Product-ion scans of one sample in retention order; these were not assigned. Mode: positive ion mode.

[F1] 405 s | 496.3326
(158.964,1.00), (90.977,0.62), (226.953,0.46), (496.332,0.36), (83.063,0.12), (141.063,0.08), (179.104,0.07), (226.871,0.07), (393.192,0.07), (149.137,0.07), (359.112,0.07), (349.205,0.07), (183.065,0.07), (200.196,0.07), (357.160,0.06), (157.987,0.06), (328.260,0.06), (363.246,0.06), (365.210,0.05), (228.960,0.05), (159.969,0.05), (438.209,0.05), (493.373,0.05), (478.226,0.05), (294.866,0.05), (459.239,0.04), (286.275,0.04), (295.142,0.04), (427.287,0.04), (243.843,0.04), (407.169,0.04), (362.859,0.03), (425.206,0.03)

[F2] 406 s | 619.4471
(616.179,1.00), (617.182,0.58), (557.162,0.50), (540.007,0.37), (558.172,0.27), (619.441,0.24), (477.994,0.23), (558.017,0.13), (475.993,0.12), (331.954,0.09), (498.135,0.08), (455.985,0.07), (90.976,0.07), (541.015,0.07), (351.958,0.06), (559.174,0.06), (125.993,0.06), (336.947,0.06), (371.969,0.05), (200.955,0.05), (415.969,0.05), (270.987,0.05), (438.195,0.05), (269.944,0.04), (311.296,0.04), (602.026,0.04), (399.898,0.04), (404.913,0.04), (434.952,0.04), (309.954,0.04), (354.944,0.04), (226.958,0.04), (367.002,0.04), (358.764,0.04), (311.943,0.03), (338.387,0.03)

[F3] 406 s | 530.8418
(158.967,1.00), (200.955,0.56), (393.272,0.55), (265.111,0.54), (353.834,0.48), (360.319,0.45), (312.227,0.42), (167.067,0.40), (467.059,0.40), (283.262,0.39), (284.262,0.39), (184.893,0.38), (293.168,0.38), (321.132,0.38), (528.850,0.38), (80.947,0.35), (377.299,0.34), (399.286,0.34), (206.912,0.33), (215.028,0.33), (233.151,0.33), (284.849,0.33), (517.190,0.33), (90.976,0.32), (346.789,0.29), (257.968,0.27), (349.944,0.27), (421.178,0.26)

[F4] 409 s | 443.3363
(443.336,1.00), (128.952,0.26), (441.331,0.13), (135.067,0.08), (374.274,0.07), (131.006,0.07), (373.321,0.07), (184.031,0.07), (262.868,0.06), (384.279,0.06), (131.041,0.06), (260.179,0.06), (330.317,0.06), (164.044,0.06), (169.087,0.06), (147.061,0.05), (151.983,0.05), (158.954,0.05), (377.241,0.05), (176.145,0.05), (413.269,0.04), (437.729,0.04), (165.092,0.04), (244.893,0.04), (373.267,0.04), (322.132,0.04)

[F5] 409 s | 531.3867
(283.267,1.00), (531.388,0.74), (284.265,0.23), (158.965,0.19), (90.976,0.16), (190.928,0.12), (359.185,0.09), (122.089,0.09), (136.078,0.08), (529.287,0.08), (459.340,0.07), (355.272,0.07), (253.130,0.07), (381.326,0.07), (275.042,0.07), (412.100,0.06), (163.071,0.06), (200.951,0.06), (285.852,0.06), (371.236,0.06), (269.098,0.06), (373.049,0.05), (380.072,0.05), (123.043,0.05), (169.085,0.05), (275.269,0.05), (228.230,0.04), (241.119,0.04), (528.416,0.04), (133.087,0.04), (270.841,0.04), (461.301,0.04), (362.926,0.03)

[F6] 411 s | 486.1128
(158.964,1.00), (80.950,0.75), (484.283,0.48), (228.234,0.45), (254.028,0.44), (418.248,0.28), (484.443,0.28), (210.182,0.27), (425.228,0.26), (475.542,0.26), (486.106,0.26), (154.099,0.25), (282.976,0.25), (233.112,0.24), (159.966,0.22), (283.267,0.22), (360.323,0.22), (483.262,0.21), (90.979,0.20), (282.822,0.20), (242.254,0.17), (200.196,0.15), (216.923,0.15)

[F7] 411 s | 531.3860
(531.390,1.00), (283.267,0.59), (226.953,0.15), (90.976,0.14), (158.968,0.13), (284.276,0.10), (311.290,0.10), (529.352,0.08), (359.292,0.07), (119.085,0.07), (285.277,0.06), (80.949,0.06), (349.180,0.05), (472.264,0.05), (170.095,0.05), (529.864,0.05), (190.928,0.04), (387.298,0.04), (184.883,0.04), (300.827,0.04), (257.980,0.04), (306.085,0.04), (279.145,0.04), (208.988,0.03), (481.488,0.03), (200.954,0.03), (285.848,0.03), (528.489,0.03), (260.903,0.03), (471.285,0.03), (368.973,0.03), (270.983,0.02), (345.202,0.02)

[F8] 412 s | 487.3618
(487.357,1.00), (158.967,0.13), (90.976,0.10), (485.297,0.08), (286.988,0.07), (447.180,0.07), (429.215,0.07), (185.886,0.06), (481.479,0.06), (284.810,0.06), (200.206,0.05), (255.232,0.05), (485.358,0.05), (485.485,0.05), (228.237,0.05), (284.266,0.05), (390.274,0.05), (145.937,0.05), (217.075,0.05), (252.153,0.04), (472.276,0.04), (360.894,0.04), (432.231,0.04), (353.267,0.04), (429.318,0.04), (484.489,0.04), (445.346,0.03), (334.883,0.03)

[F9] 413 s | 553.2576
(553.257,1.00), (550.630,0.16), (551.628,0.08), (419.183,0.07), (90.979,0.04), (260.124,0.03), (349.049,0.03), (80.951,0.03), (327.012,0.02), (128.954,0.02), (198.987,0.02), (418.990,0.02), (385.202,0.02), (268.305,0.02), (330.134,0.02), (288.152,0.02), (307.136,0.02), (419.367,0.02), (158.964,0.02), (107.965,0.02), (333.197,0.02), (382.179,0.02), (550.264,0.02), (551.511,0.02), (551.361,0.02), (318.835,0.02), (550.315,0.02), (311.288,0.01), (325.076,0.01), (240.001,0.01), (349.206,0.01), (268.020,0.01)

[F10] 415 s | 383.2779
(383.275,1.00), (321.282,0.05), (340.360,0.05), (251.201,0.05), (113.059,0.04), (224.858,0.04), (81.018,0.03), (187.881,0.03)

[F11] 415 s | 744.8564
(200.953,1.00), (336.927,0.77), (226.953,0.11), (404.917,0.10), (336.851,0.09), (446.904,0.08), (378.912,0.08), (677.486,0.06), (83.063,0.06), (275.050,0.06), (742.982,0.06), (202.959,0.05), (158.966,0.05), (184.073,0.05), (723.927,0.05), (224.968,0.05), (307.148,0.05), (507.254,0.05), (343.048,0.05), (472.823,0.05), (654.831,0.05), (709.372,0.05), (743.319,0.05), (243.938,0.04), (159.117,0.04), (424.742,0.04), (270.980,0.04), (404.842,0.04), (481.355,0.04), (539.172,0.04), (228.954,0.04), (390.215,0.04), (472.893,0.04), (558.340,0.04), (742.492,0.04), (338.895,0.04)

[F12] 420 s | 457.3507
(457.349,1.00), (184.892,0.14), (318.990,0.05), (455.279,0.05), (202.977,0.04), (253.869,0.04), (320.863,0.04), (229.234,0.04), (455.351,0.04), (121.101,0.04), (398.231,0.04), (252.882,0.04), (411.250,0.04), (200.193,0.03), (257.824,0.03), (390.297,0.03), (140.963,0.03), (120.989,0.03), (315.160,0.03), (119.089,0.03), (250.878,0.03), (305.230,0.03), (230.924,0.02), (435.975,0.02), (452.387,0.02), (319.051,0.02), (386.177,0.02)

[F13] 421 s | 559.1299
(559.129,1.00), (311.296,0.37), (158.967,0.19), (312.295,0.17), (283.266,0.13), (226.951,0.11), (357.148,0.10), (123.042,0.09), (301.056,0.09), (457.345,0.09), (80.950,0.08), (325.117,0.08), (216.925,0.08), (343.226,0.07), (217.949,0.07), (544.371,0.07), (308.915,0.07), (252.964,0.07), (332.843,0.07), (359.080,0.07), (284.813,0.06), (461.323,0.06), (264.927,0.06), (286.999,0.06), (90.979,0.06), (159.847,0.06), (557.385,0.06), (288.157,0.06), (429.182,0.05), (557.333,0.05), (359.145,0.05), (554.366,0.05), (265.089,0.05), (318.299,0.05), (555.860,0.05), (358.143,0.04)

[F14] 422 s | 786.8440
(310.930,1.00), (378.913,0.76), (90.978,0.73), (174.954,0.69), (184.074,0.62), (446.900,0.62), (200.956,0.51), (226.951,0.47), (158.962,0.37), (242.938,0.24), (353.253,0.16), (514.892,0.14), (336.929,0.14), (617.177,0.13), (396.939,0.12), (128.958,0.12), (265.159,0.12), (243.944,0.11), (783.176,0.11), (578.550,0.11), (579.533,0.11), (782.842,0.11), (747.492,0.10), (784.576,0.10), (540.900,0.09), (310.997,0.09), (455.245,0.09), (447.274,0.09), (185.074,0.09), (260.946,0.09), (447.896,0.09), (488.854,0.09), (547.184,0.09), (683.676,0.09), (750.996,0.09), (431.149,0.09)

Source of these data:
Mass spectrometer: maXis
Run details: extract: methanol; time: 72 h anaerobic incubation; medium: reinforced clostridial medium with bile salts; strain: Actinomyces viscosus C505; method: polar C18 reverse phase, positive ESI, maXis Q-ToF; run type: medium control
Title: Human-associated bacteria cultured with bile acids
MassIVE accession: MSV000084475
